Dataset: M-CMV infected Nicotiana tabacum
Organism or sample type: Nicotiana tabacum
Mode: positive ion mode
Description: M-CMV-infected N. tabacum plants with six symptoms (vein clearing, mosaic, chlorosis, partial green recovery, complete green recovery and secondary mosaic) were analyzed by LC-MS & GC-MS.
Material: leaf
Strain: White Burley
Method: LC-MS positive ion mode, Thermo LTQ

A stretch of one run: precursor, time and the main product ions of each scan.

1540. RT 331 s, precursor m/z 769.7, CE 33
peakList <- data.frame(mz = c(491.4, 492.4, 519.5, 520.5),
  intensity = c(100, 21, 40, 11))

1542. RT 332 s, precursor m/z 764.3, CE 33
peakList <- data.frame(mz = c(335.5, 567.5, 585.7, 729.5),
  intensity = c(5, 17, 100, 5))

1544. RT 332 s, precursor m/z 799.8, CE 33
peakList <- data.frame(mz = c(519.5, 520.5, 521.5, 522.6),
  intensity = c(100, 25, 93, 16))

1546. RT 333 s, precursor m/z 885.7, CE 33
peakList <- data.frame(mz = c(547.4, 548.5, 607.5, 608.5, 857.8, 858.8),
  intensity = c(51, 16, 100, 27, 15, 8))

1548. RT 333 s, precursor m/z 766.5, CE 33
peakList <- data.frame(mz = c(335.4, 567.6, 568.6, 585.6, 586.7, 729.5),
  intensity = c(6, 15, 6, 100, 39, 6))

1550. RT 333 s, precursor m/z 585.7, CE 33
peakList <- data.frame(mz = c(215.3, 307.4, 309.5, 333.3, 335.3, 337.4, 395.5, 447.4, 461.6, 473.6, 475.6, 476.7, 487.5, 489.5, 493.6, 494.6, 501.5, 511.5, 512.6, 515.5, 529.8, 549.6, 567.7, 568.6),
  intensity = c(4, 5, 8, 5, 6, 7, 4, 5, 6, 6, 18, 6, 5, 4, 35, 13, 9, 18, 6, 9, 8, 7, 100, 23))

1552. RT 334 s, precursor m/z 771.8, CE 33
peakList <- data.frame(mz = c(491.4, 492.5, 493.4, 519.5, 520.5, 521.5),
  intensity = c(69, 100, 18, 26, 38, 8))

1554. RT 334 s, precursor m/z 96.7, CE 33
peakList <- data.frame(mz = c(95.9, 96.9),
  intensity = c(100, 14))

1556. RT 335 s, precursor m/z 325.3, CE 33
peakList <- data.frame(mz = c(100.1, 135.2, 207.3, 220.2, 226.4, 233.3, 243.2, 252.1, 256.9, 258.4, 260.8, 265.3, 269.1, 278.0, 279.1, 280.2, 284.2, 287.2, 289.4, 291.9, 293.2, 295.3, 296.3, 305.5, 306.4, 307.4, 308.4, 311.5),
  intensity = c(22, 12, 20, 9, 10, 15, 13, 7, 7, 7, 13, 7, 10, 10, 15, 7, 7, 10, 9, 21, 15, 7, 7, 15, 80, 100, 11, 12))

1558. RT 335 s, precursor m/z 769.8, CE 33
peakList <- data.frame(mz = c(491.4, 492.4, 519.5, 520.5),
  intensity = c(100, 22, 44, 9))

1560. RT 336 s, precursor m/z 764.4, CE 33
peakList <- data.frame(mz = c(281.3, 282.2, 283.2, 284.2, 357.4, 481.4, 482.6, 484.1, 485.3, 491.5, 505.5, 507.6, 511.7, 519.4, 520.5, 522.7, 567.5, 585.2, 585.8, 600.6, 601.5, 703.6, 731.7, 733.6, 744.6, 745.6, 746.6, 747.2),
  intensity = c(19, 26, 55, 21, 16, 13, 21, 26, 35, 13, 23, 39, 18, 46, 31, 18, 14, 18, 100, 17, 16, 25, 41, 42, 34, 22, 16, 13))

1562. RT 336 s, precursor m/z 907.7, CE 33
peakList <- data.frame(mz = c(553.4, 554.5, 629.3, 630.4),
  intensity = c(100, 29, 16, 4))
